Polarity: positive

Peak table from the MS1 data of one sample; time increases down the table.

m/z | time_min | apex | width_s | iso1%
296.258 | 11.84 | 8.1e4 | 16 | 14
182.985 | 11.84 | 7.3e4 | 313 | -
318.240 | 11.84 | 3.9e4 | 13 | 17
102.034 | 11.86 | 1.8e5 | 28 | -
167.013 | 11.86 | 1.4e5 | 46 | -
130.159 | 11.86 | 8.7e4 | 170 | -
279.232 | 11.86 | 2.5e4 | 9 | 15
327.078 | 11.90 | 3.6e4 | 8 | 13
139.018 | 11.96 | 1.5e5 | 7 | -
100.076 | 11.96 | 1.0e5 | 16 | -
775.402 | 11.96 | 2.8e4 | 9 | 41
154.005 | 11.97 | 4.3e4 | 379 | -
169.977 | 11.99 | 1.1e5 | 51 | 2
435.262 | 12.03 | 2.7e4 | 10 | 17
394.329 | 12.07 | 3.5e4 | 8 | 21
410.303 | 12.08 | 3.4e4 | 8 | 19
427.068 | 12.10 | 5.2e4 | 76 | 4
326.378 | 12.14 | 1.7e5 | 10 | 19
272.258 | 12.16 | 4.0e4 | 9 | 11
100.076 | 12.20 | 1.1e5 | 8 | -
430.389 | 12.21 | 6.5e4 | 11 | 22
154.990 | 12.25 | 1.3e5 | 18 | -
408.287 | 12.32 | 2.0e5 | 11 | 23
392.313 | 12.32 | 1.5e5 | 11 | 19
370.331 | 12.32 | 9.8e4 | 12 | 19
399.250 | 12.32 | 5.4e4 | 9 | 17
352.321 | 12.32 | 3.9e4 | 12 | -
100.076 | 12.34 | 1.1e5 | 11 | -
586.387 | 12.34 | 2.8e4 | 8 | 64
524.371 | 12.36 | 1.3e5 | 9 | 21
277.180 | 12.36 | 3.3e4 | 9 | 16
394.329 | 12.38 | 1.9e5 | 9 | 19
410.303 | 12.38 | 1.4e5 | 8 | 20
372.347 | 12.38 | 1.4e5 | 9 | 16
354.336 | 12.38 | 4.3e4 | 7 | 16
564.374 | 12.38 | 3.0e4 | 8 | 59
111.020 | 12.38 | 2.8e4 | 169 | -
102.034 | 12.40 | 1.7e5 | 17 | -
118.065 | 12.40 | 7.7e4 | 3 | -
298.274 | 12.43 | 4.4e4 | 18 | 14
383.080 | 12.45 | 9.1e4 | 9 | 14
210.068 | 12.45 | 6.1e4 | 9 | 24
424.107 | 12.45 | 3.4e4 | 9 | 20
118.065 | 12.47 | 2.1e5 | 8 | 5
299.128 | 12.47 | 6.6e4 | 9 | 16
105.033 | 12.47 | 4.3e4 | 7 | -
219.073 | 12.47 | 2.6e4 | 7 | 18
169.977 | 12.49 | 1.0e5 | 101 | -
139.018 | 12.50 | 1.4e5 | 8 | -
312.362 | 12.56 | 1.5e5 | 11 | 18
545.384 | 12.56 | 2.9e4 | 13 | 30
742.473 | 12.56 | 2.9e4 | 13 | 41
280.263 | 12.56 | 2.6e4 | 13 | 14
154.990 | 12.58 | 1.3e5 | 13 | -
167.013 | 12.58 | 1.2e5 | 13 | -
100.076 | 12.58 | 1.2e5 | 7 | -
888.531 | 12.58 | 7.2e4 | 11 | 46
763.403 | 12.58 | 6.9e4 | 10 | 39
893.486 | 12.58 | 5.4e4 | 12 | 45
529.389 | 12.58 | 4.6e4 | 11 | 31
909.460 | 12.58 | 4.3e4 | 11 | 40
747.429 | 12.58 | 4.0e4 | 13 | 46
139.018 | 12.60 | 1.5e5 | 12 | -
225.091 | 12.60 | 2.6e4 | 7 | -
408.287 | 12.63 | 1.7e5 | 12 | 20
370.331 | 12.63 | 9.6e4 | 11 | 17
352.321 | 12.63 | 6.3e4 | 10 | 15
766.531 | 12.63 | 3.3e4 | 10 | 38
392.313 | 12.65 | 1.7e5 | 12 | 20
110.020 | 12.65 | 6.9e4 | 24 | -
406.308 | 12.65 | 4.3e4 | 13 | 17
722.505 | 12.67 | 6.8e4 | 12 | 37
102.034 | 12.70 | 1.5e5 | 4 | -
678.479 | 12.72 | 1.3e5 | 11 | 33
100.076 | 12.72 | 1.3e5 | 15 | -
557.345 | 12.74 | 3.7e4 | 8 | 22
501.378 | 12.74 | 3.3e4 | 8 | -
634.452 | 12.76 | 2.1e5 | 13 | 32
102.034 | 12.78 | 1.5e5 | 6 | -
590.426 | 12.81 | 2.8e5 | 16 | 30
348.290 | 12.83 | 3.8e4 | 12 | 17
205.086 | 12.85 | 1.0e5 | 10 | 7
190.050 | 12.85 | 5.8e4 | 8 | 9
422.267 | 12.85 | 5.4e4 | 13 | -
121.028 | 12.87 | 7.8e4 | 8 | 5
321.166 | 12.88 | 1.5e5 | 10 | 10
793.489 | 12.88 | 3.5e4 | 8 | 94
529.373 | 12.88 | 2.8e4 | 10 | 21
102.034 | 12.92 | 1.5e5 | 9 | -
278.248 | 12.92 | 6.8e4 | 17 | 15
771.476 | 12.92 | 3.9e4 | 9 | 95
167.013 | 12.95 | 1.3e5 | 103 | -
749.463 | 12.95 | 5.9e4 | 9 | 85
485.347 | 12.95 | 4.5e4 | 11 | 25
300.992 | 12.95 | 3.6e4 | 8 | 10
139.018 | 12.97 | 1.4e5 | 17 | -
406.308 | 12.97 | 3.5e4 | 12 | 19
441.321 | 12.97 | 3.2e4 | 12 | 26
154.990 | 12.99 | 1.2e5 | 74 | 2
727.450 | 12.99 | 6.1e4 | 9 | 82
414.321 | 13.01 | 1.9e5 | 13 | 19
324.290 | 13.01 | 3.9e4 | 16 | 17
397.295 | 13.01 | 3.9e4 | 12 | 16
102.034 | 13.04 | 1.4e5 | 11 | -
100.076 | 13.04 | 1.3e5 | 11 | -
370.295 | 13.04 | 9.8e4 | 12 | 17
110.020 | 13.04 | 6.7e4 | 77 | -
705.437 | 13.04 | 6.5e4 | 9 | 85
392.313 | 13.04 | 4.7e4 | 9 | -
408.287 | 13.04 | 3.7e4 | 9 | 18
370.331 | 13.04 | 3.7e4 | 8 | 16
761.387 | 13.04 | 3.2e4 | 11 | 48
683.424 | 13.06 | 8.3e4 | 8 | 83
661.411 | 13.12 | 7.1e4 | 10 | 88
639.397 | 13.15 | 8.1e4 | 9 | 66
644.494 | 13.15 | 2.9e4 | 9 | 28
617.384 | 13.19 | 8.9e4 | 9 | 61
600.468 | 13.19 | 4.7e4 | 6 | 21
595.371 | 13.23 | 6.5e4 | 8 | 61
237.221 | 13.24 | 7.5e4 | 7 | 10
556.442 | 13.24 | 5.0e4 | 8 | 21
219.211 | 13.24 | 3.5e4 | 6 | -
514.244 | 13.26 | 2.1e5 | 9 | 23
172.133 | 13.26 | 2.1e5 | 8 | 7
519.199 | 13.26 | 2.1e5 | 9 | 25
100.076 | 13.26 | 1.5e5 | 13 | -
528.259 | 13.26 | 8.9e4 | 10 | 30
497.217 | 13.26 | 6.9e4 | 8 | 26
573.860 | 13.26 | 3.3e4 | 9 | -
512.416 | 13.31 | 5.2e4 | 7 | 21
573.358 | 13.31 | 5.1e4 | 9 | 20
327.271 | 13.33 | 6.8e4 | 88 | -
551.345 | 13.33 | 3.2e4 | 9 | 53
344.316 | 13.35 | 6.7e4 | 7 | 20
100.076 | 13.37 | 1.5e5 | 7 | -
468.389 | 13.37 | 4.5e4 | 8 | 20
571.360 | 13.37 | 4.3e4 | 7 | 20
515.394 | 13.37 | 3.7e4 | 6 | -
399.358 | 13.37 | 2.8e4 | 11 | 21
242.248 | 13.38 | 2.1e5 | 12 | 14
333.279 | 13.38 | 3.4e4 | 12 | 17
306.243 | 13.44 | 2.0e5 | 9 | 16
362.209 | 13.44 | 9.2e4 | 9 | 15
731.361 | 13.44 | 9.0e4 | 7 | 29
346.235 | 13.44 | 7.4e4 | 8 | 17
424.363 | 13.44 | 5.9e4 | 8 | 18
715.387 | 13.44 | 5.6e4 | 7 | 29
101.071 | 13.45 | 4.7e4 | 7 | -
380.337 | 13.47 | 5.2e4 | 7 | 15
363.310 | 13.47 | 3.3e4 | 7 | 20
350.305 | 13.51 | 1.3e5 | 23 | 19
319.284 | 13.51 | 3.8e4 | 8 | 14
100.076 | 13.52 | 1.6e5 | 10 | -
388.261 | 13.52 | 3.9e4 | 20 | -
525.253 | 13.60 | 8.4e4 | 10 | 25
198.185 | 13.61 | 2.6e5 | 125 | -
518.339 | 13.61 | 2.6e5 | 12 | 29
487.297 | 13.61 | 2.2e5 | 11 | 25
504.324 | 13.61 | 1.4e5 | 11 | 21
101.071 | 13.61 | 4.9e4 | 5 | -
431.235 | 13.61 | 4.7e4 | 10 | 18
509.279 | 13.61 | 4.1e4 | 11 | 29
326.305 | 13.61 | 3.6e4 | 14 | 14
532.355 | 13.61 | 3.5e4 | 11 | 27
139.988 | 13.61 | 3.3e4 | 178 | -
403.232 | 13.67 | 4.5e4 | 7 | 17
425.215 | 13.67 | 4.5e4 | 7 | 20
441.189 | 13.67 | 3.7e4 | 7 | 14
300.290 | 13.67 | 2.5e4 | 7 | -
245.226 | 13.68 | 3.5e4 | 9 | 16
212.165 | 13.70 | 1.9e5 | 9 | 10
263.237 | 13.70 | 1.6e5 | 9 | 14
234.146 | 13.70 | 3.8e4 | 9 | 9
372.287 | 13.72 | 4.9e4 | 20 | 18
319.300 | 13.73 | 2.4e5 | 9 | 19
301.289 | 13.73 | 3.5e4 | 9 | 15
100.076 | 13.75 | 1.8e5 | 16 | -
101.071 | 13.75 | 4.9e4 | 4 | -
711.387 | 13.77 | 3.8e4 | 7 | 33
313.216 | 13.80 | 4.0e4 | 7 | 17
158.154 | 13.84 | 1.4e5 | 89 | -
871.502 | 13.85 | 3.3e4 | 10 | 41
763.460 | 13.89 | 2.5e4 | 11 | 47
779.434 | 13.91 | 5.1e4 | 11 | 40
489.227 | 13.91 | 3.9e4 | 6 | 24
463.131 | 13.94 | 5.0e4 | 40 | 23
223.064 | 13.94 | 3.2e4 | 34 | -
480.158 | 13.94 | 2.5e4 | 28 | 24
501.087 | 13.96 | 2.2e5 | 70 | -
100.076 | 13.96 | 1.9e5 | 8 | -
172.133 | 13.96 | 1.1e5 | 24 | 7
611.467 | 13.96 | 2.6e4 | 11 | 40
429.089 | 13.98 | 7.9e4 | 24 | 21
445.121 | 14.00 | 1.5e5 | 41 | 22
485.113 | 14.00 | 6.7e4 | 41 | 21
279.233 | 14.00 | 4.5e4 | 8 | 13
767.436 | 14.00 | 2.6e4 | 14 | 46
502.087 | 14.01 | 6.4e4 | 21 | -
503.084 | 14.01 | 5.2e4 | 47 | -
299.062 | 14.01 | 4.3e4 | 21 | -
